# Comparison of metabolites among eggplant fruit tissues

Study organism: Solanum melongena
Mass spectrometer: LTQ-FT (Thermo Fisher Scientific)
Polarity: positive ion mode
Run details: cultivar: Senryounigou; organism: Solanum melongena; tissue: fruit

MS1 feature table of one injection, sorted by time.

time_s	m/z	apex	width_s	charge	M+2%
3170	1139.476	5.5e2	26	-	-
3173	885.554	1.0e3	43	-	-
3176	236.184	2.6e3	45	-	-
3176	1494.544	1.3e3	42	-	-
3176	611.287	9.6e2	37	-	-
3176	871.626	8.2e2	48	-	-
3176	810.828	5.2e2	28	-	-
3179	1081.611	1.0e3	40	-	-
3179	700.490	8.3e2	25	-	-
3179	1103.616	5.8e2	26	-	-
3181	376.019	1.9e3	45	-	-
3181	1101.833	1.0e3	73	-	-
3181	377.045	8.1e2	31	-	-
3181	1125.602	6.5e2	34	-	-
3181	1119.866	4.2e2	11	-	-
3184	378.050	7.7e2	77	-	-
3184	377.034	6.5e2	79	-	-
3187	1119.820	1.1e3	23	-	-
3190	1123.595	2.2e3	28	-	-
3190	561.830	8.4e2	68	-	-
3190	1103.757	7.3e2	59	-	-
3190	378.007	5.8e2	57	-	-
3193	810.873	8.8e2	51	-	-
3193	1139.523	5.5e2	11	-	-
3196	570.827	9.2e2	42	-	-
3196	810.961	7.0e2	40	-	-
3196	236.187	6.8e2	23	-	-
3196	117.590	5.8e2	25	-	-
3198	559.343	9.3e2	25	-	-
3198	188.012	6.6e2	22	-	-
3198	1101.356	6.2e2	20	-	-
3201	1139.698	2.5e3	94	-	-
3201	562.293	4.0e2	25	-	-
3201	236.180	3.8e2	42	-	-
3204	728.523	1.3e3	20	-	-
3204	710.483	1.1e3	37	-	-
3204	117.589	6.1e2	42	-	-
3207	1125.711	2.7e3	23	-	-
3207	1125.742	1.4e3	31	-	-
3207	569.806	7.2e2	75	-	-
3207	1120.793	7.1e2	40	-	-
3207	569.820	6.0e2	94	-	-
3207	1123.936	5.8e2	17	-	-
3210	378.039	2.3e3	42	-	-
3210	610.308	7.6e2	42	-	-
3212	379.032	5.9e2	25	-	-
3215	607.265	8.4e2	70	-	-
3215	1139.783	7.4e2	90	-	-
3218	1101.637	1.4e3	67	-	-
3218	810.460	6.9e2	77	-	-
3218	562.334	6.7e2	37	-	-
3218	1102.553	5.7e2	20	-	-
3221	1139.482	6.5e2	72	-	-
3221	871.527	4.9e2	50	-	-
3224	117.589	6.9e2	44	-	-
3227	1102.643	8.0e2	14	-	-
3227	897.601	6.4e2	22	-	-
3227	235.188	4.3e2	26	-	-
3230	1124.761	2.7e3	109	-	-
3230	699.596	9.5e2	67	-	-
3230	559.343	7.0e2	69	-	-
3230	550.840	3.8e2	14	-	-
3232	1038.485	1.5e3	50	1	84
3232	750.523	8.1e2	38	-	-
3232	1124.474	7.3e2	22	-	-
3232	1124.439	7.2e2	42	-	-
3232	377.045	7.2e2	55	-	-
3232	609.243	6.6e2	36	-	-
3235	609.268	1.2e3	98	-	-
3235	561.842	8.4e2	61	-	-
3235	1141.744	7.3e2	70	-	-
3235	1125.603	7.2e2	34	-	-
3238	378.016	1.9e3	61	-	-
3238	680.481	1.3e3	25	-	-
3238	382.029	1.1e3	142	-	-
3238	897.576	8.7e2	75	-	-
3238	1123.898	5.9e2	19	-	-
3241	1123.510	2.9e3	270	-	-
3241	236.184	2.4e3	47	-	-
3241	376.019	1.7e3	39	-	-
3241	282.273	1.3e3	19	-	-
3241	727.511	1.2e3	33	-	-
3241	1123.472	1.0e3	98	-	-
3241	1123.434	8.2e2	41	2	-
3241	236.180	7.5e2	63	-	-
3241	1123.322	5.5e2	13	-	-
3243	282.282	2.2e3	21	-	-
3243	561.820	1.6e3	132	2	-
3243	380.023	1.3e3	111	-	-
3243	740.523	1.2e3	33	-	-
3243	810.962	9.4e2	16	-	-
3243	897.658	8.4e2	75	-	-
3243	1102.634	7.6e2	30	-	-
3243	610.260	5.8e2	33	-	-
3243	380.012	5.3e2	25	-	-
3243	378.009	5.0e2	41	-	-
3246	282.274	1.7e3	24	-	-
3246	899.634	1.1e3	69	-	-
3246	1125.767	9.9e2	69	-	-
3246	379.030	5.7e2	49	-	-
3246	117.591	4.2e2	16	-	-
3249	1124.594	2.2e3	135	-	-
3249	1124.781	1.7e3	24	-	-
3249	561.832	7.2e2	83	-	-
3249	871.602	6.2e2	67	-	-
3249	1118.552	5.8e2	27	-	-
3251	1123.555	2.9e3	299	-	-
3251	1123.623	2.9e3	24	1	27
3251	1041.486	9.8e2	58	-	-
3251	1125.561	9.1e2	134	-	-
3251	1102.833	5.7e2	30	-	-
3254	694.496	2.0e3	63	1	-
3254	764.538	1.9e3	55	-	-
3254	540.947	1.6e3	44	-	-
3254	308.001	1.1e3	108	-	-
3254	1123.390	7.4e2	30	-	-
3254	1102.604	6.3e2	41	-	-
3254	897.681	5.7e2	38	-	-
3257	378.044	1.5e3	55	-	-
3257	304.641	8.3e2	53	-	-
3260	378.050	9.2e2	38	-	-
3260	1139.783	7.1e2	22	-	-
3260	1141.578	5.3e2	19	-	-
3260	376.059	3.7e2	28	-	-
3262	376.019	1.6e3	31	-	-
3262	1101.579	9.6e2	103	-	-
3262	1123.865	8.3e2	41	-	-
3265	1126.687	2.2e3	140	-	-
3265	1121.640	9.2e2	63	-	-
3265	871.551	7.4e2	33	-	-
3265	1125.595	6.7e2	22	-	-
3265	1123.286	6.2e2	22	-	-
3265	376.054	6.2e2	47	-	-
3268	728.523	1.2e3	14	-	-
3271	593.277	1.2e3	19	-	-
3271	1104.705	1.1e3	41	-	-
3271	707.465	6.7e2	17	-	-
3271	898.579	5.9e2	41	-	-
3271	898.687	5.6e2	22	-	-
3276	609.267	9.2e2	61	-	-
3279	1123.623	2.2e3	19	-	-
3279	1428.097	2.0e3	19	-	-
3279	376.048	1.4e3	55	-	-
3279	188.017	1.0e3	148	-	-
3282	714.484	2.3e3	30	-	-
3282	1132.654	1.9e3	55	-	-
3282	376.019	1.7e3	22	-	-
3282	714.530	1.5e3	19	1	97
3282	1132.874	9.0e2	131	1	-
3282	188.017	7.3e2	138	-	-
3282	1124.788	6.7e2	19	-	-
3284	1132.790	2.7e3	69	1	39
3284	1081.611	1.2e3	39	-	-
3284	569.807	8.1e2	11	-	-
3284	357.267	7.1e2	28	-	-
3284	117.587	6.6e2	16	-	-
3284	1140.493	6.6e2	39	-	-
3284	806.532	6.4e2	22	-	-
3284	377.044	6.3e2	41	-	-
3284	1119.604	5.8e2	47	-	-
3284	1118.579	5.1e2	16	-	-
3287	715.522	1.6e3	39	-	-
3287	715.575	1.1e3	41	-	-
3287	1118.628	1.1e3	84	-	-
3287	1121.727	6.5e2	28	-	-
3290	714.502	1.5e3	36	1	-
3290	1490.085	1.4e3	30	-	-
3290	1120.755	1.3e3	44	-	-
3290	699.596	1.2e3	25	-	-
3290	1132.569	1.2e3	41	1	-
3290	566.361	8.7e2	25	-	-
3290	1118.858	7.9e2	36	-	-
3290	1101.834	7.3e2	39	-	-
3290	715.487	7.3e2	44	-	-
3293	806.579	3.0e3	36	-	-
3293	378.039	2.6e3	36	-	-
3293	613.496	1.5e3	30	-	-
3293	1132.614	1.3e3	72	1	-
3293	613.508	1.2e3	30	-	-
3293	1120.695	1.1e3	61	-	-
3293	613.470	1.0e3	25	-	-
3293	792.589	5.2e2	30	-	-
3296	1132.833	2.0e3	78	1	-
3296	613.458	1.8e3	39	1	-
3296	1133.661	1.4e3	81	1	-
3296	1147.761	9.5e2	30	-	-
3296	792.479	9.2e2	30	-	-
3296	792.544	7.8e2	28	-	-
3296	235.170	7.7e2	22	-	-
3298	1134.712	1.3e3	78	-	-
3298	792.522	1.2e3	41	1	-
3298	1118.653	9.9e2	66	-	-
3298	871.600	8.1e2	42	-	-
3298	797.518	8.0e2	17	-	-
3298	775.494	6.2e2	19	-	-
3298	1120.780	5.7e2	22	-	-
3301	236.184	2.1e3	22	-	-
3301	794.570	1.3e3	33	-	-
3301	1103.758	7.9e2	19	-	-
3301	1101.868	7.4e2	19	-	-
3304	1146.756	1.6e3	39	-	-
3304	807.582	1.5e3	36	-	-
3304	1383.810	1.1e3	14	1	-
3307	1102.834	5.2e2	17	-	-
3309	1133.585	4.5e2	25	-	-
3312	642.211	1.3e3	11	-	-
3312	1125.765	6.6e2	31	-	-
3312	236.178	5.4e2	37	-	-
3315	1101.607	1.1e3	39	-	-
3315	379.044	9.1e2	20	-	-
3315	1102.581	9.0e2	55	-	-
3315	1125.785	7.1e2	61	-	-
3318	1124.558	2.3e3	111	-	-
3318	469.354	1.4e3	45	-	-
3318	810.440	8.6e2	68	-	-
3318	561.842	8.3e2	34	-	-
3318	304.640	6.7e2	76	-	-
3321	236.184	2.2e3	17	-	-
3321	117.589	7.9e2	91	-	-
3323	1124.513	2.1e3	111	-	-
3323	1123.863	9.4e2	48	-	-
3323	609.230	7.2e2	72	-	-
3323	117.589	6.9e2	53	-	-
3326	1102.639	8.9e2	46	-	-
3326	1101.632	7.9e2	23	-	-
3329	1123.393	7.8e2	45	2	-
3332	1139.492	6.0e2	31	-	-
3332	810.460	5.8e2	26	-	-
3332	561.790	5.1e2	49	-	-
3335	1123.595	2.4e3	54	1	-
3335	378.016	1.8e3	73	-	-
3335	1118.650	8.6e2	63	-	-
3335	379.030	6.2e2	54	-	-
3335	189.015	6.0e2	43	-	-
3335	561.780	4.6e2	39	-	-
3338	1494.592	1.1e3	49	-	-
3338	1139.782	7.9e2	51	1	-
3338	235.163	4.4e2	23	-	-
3340	309.998	1.1e3	57	-	-
3340	569.807	6.3e2	71	-	-
3340	1125.821	4.2e2	31	-	-
3343	702.507	1.3e3	75	1	-
3343	1132.655	1.1e3	26	-	-
3343	1123.434	9.7e2	74	-	-
3343	872.606	9.4e2	63	-	-
3343	1102.830	5.7e2	29	-	-
3346	378.038	2.4e3	40	-	-
3346	726.507	1.2e3	80	-	-
3346	378.046	9.3e2	40	-	-
3349	570.326	1.1e3	54	-	-
3349	609.267	1.0e3	78	-	-
3349	304.640	6.5e2	49	-	-
3352	871.500	6.9e2	26	-	-
3352	810.942	6.6e2	43	-	-
3355	1123.585	2.3e3	273	-	-
3355	871.476	6.9e2	23	-	-
3355	1141.593	5.2e2	32	-	-
3355	1102.579	4.6e2	20	-	-
3358	376.049	1.1e3	14	-	-
3358	728.523	9.6e2	63	-	-
3358	743.487	6.9e2	27	-	-
3360	1124.762	1.9e3	23	-	-
3360	570.827	1.0e3	29	-	-
3360	610.260	5.9e2	40	-	-
3363	810.873	7.8e2	72	-	-
3363	607.265	7.0e2	43	-	-
3363	561.842	7.0e2	24	-	-
3363	778.539	5.7e2	18	-	-
3363	1119.607	5.6e2	40	-	-
3363	380.012	5.6e2	32	-	-
3363	377.033	5.2e2	38	-	-
3366	1125.516	8.2e2	103	-	-
3366	1119.632	7.6e2	11	-	-
3366	1124.474	5.9e2	23	-	-
3369	772.594	1.8e3	38	1	-
3369	724.493	9.5e2	21	-	-
3372	378.016	1.6e3	49	-	-
3372	561.831	1.0e3	66	-	-
3372	1123.865	6.4e2	41	-	-
3372	1083.685	5.9e2	32	-	-
3375	871.525	1.2e3	49	-	-
3375	1126.714	1.2e3	24	-	-
3375	1124.438	9.2e2	38	-	-
3375	1123.402	5.9e2	75	-	-
3375	376.061	4.6e2	32	-	-
3375	380.012	3.8e2	21	-	-
3378	873.581	2.4e3	52	-	-
3378	1123.594	2.3e3	21	1	39
3378	1123.820	2.1e3	44	1	-
3378	1103.720	1.7e3	23	-	-
3378	871.626	1.2e3	23	-	-
3378	1101.638	9.2e2	32	-	-
3378	1124.866	9.0e2	86	-	-
3378	786.612	8.7e2	21	-	-
3378	1101.831	6.6e2	35	-	-
3378	1102.536	6.5e2	46	-	-
3381	1133.712	2.1e3	23	-	-
3381	379.018	5.1e2	26	-	-
3384	871.601	1.2e3	61	-	-
3384	1102.612	7.2e2	23	-	-
3387	871.553	1.2e3	52	-	-
3387	1124.585	1.1e3	20	1	-
3387	685.481	7.9e2	83	-	-
3390	568.428	2.6e3	20	-	-
3390	551.425	2.5e3	17	-	-
3390	872.554	1.2e3	38	-	-
3390	872.628	8.9e2	32	-	-
3390	378.051	7.3e2	11	-	-
3390	1125.629	6.2e2	22	-	-
3390	1132.877	5.8e2	14	-	-
3392	714.483	1.6e3	23	-	-
3392	1120.697	8.6e2	41	-	-
3392	379.031	7.0e2	23	-	-
3392	871.497	5.2e2	17	-	-
3395	714.518	2.7e3	20	-	-
3395	715.589	6.8e2	23	-	-
3395	1133.617	6.4e2	22	-	-
3398	1142.661	3.2e3	11	-	-
3398	1139.568	2.0e3	108	-	-
3398	569.827	8.2e2	72	-	-
3398	1139.786	8.0e2	23	-	-
3398	1141.746	7.8e2	34	-	-
3401	570.332	1.8e3	11	-	-
3401	714.572	1.8e3	23	-	-
3401	1134.653	1.1e3	14	-	-
3401	1134.796	1.0e3	23	-	-
3401	715.486	9.2e2	23	-	-
3401	235.167	4.7e2	20	-	-
3404	743.486	2.7e3	11	-	-
3406	540.612	2.9e3	11	-	-
